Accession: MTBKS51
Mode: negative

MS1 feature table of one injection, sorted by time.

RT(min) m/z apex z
8.90 118.996 7.5e0 -
8.90 137.007 2.9e1 -
8.90 125.873 2.9e1 -
8.90 187.978 5.1e0 -
8.90 469.788 4.1e0 -
8.90 164.836 3.1e0 -
8.91 103.920 1.7e1 -
8.92 173.873 2.0e1 -
8.92 114.942 1.2e1 -
8.92 135.900 8.1e0 -
8.94 101.935 1.5e1 -
8.95 528.092 2.1e1 -
8.95 178.974 1.4e1 -
8.95 679.013 7.1e0 -
8.96 522.067 1.4e1 -
8.96 134.991 1.1e1 -
8.96 613.324 2.5e1 1
8.96 512.026 1.3e1 -
8.96 870.259 8.1e0 -
8.96 130.895 6.1e0 -
8.96 180.893 4.1e0 -
8.97 174.871 8.1e0 -
8.98 715.027 4.4e0 -
8.99 511.090 2.7e1 -
8.99 118.929 8.1e0 -
8.99 208.837 5.1e0 -
9.00 125.929 1.8e1 -
9.00 648.328 8.1e0 -
9.00 157.868 5.1e0 -
9.01 502.090 1.5e1 -
9.01 146.939 1.5e1 -
9.01 775.962 6.1e0 -
9.02 613.331 2.8e1 -
9.02 178.975 8.7e0 -
9.02 190.926 8.1e0 -
9.02 153.869 6.1e0 -
9.03 648.015 8.1e0 -
9.03 701.932 3.9e0 -
9.04 117.929 2.7e1 -
9.04 225.896 5.8e0 -
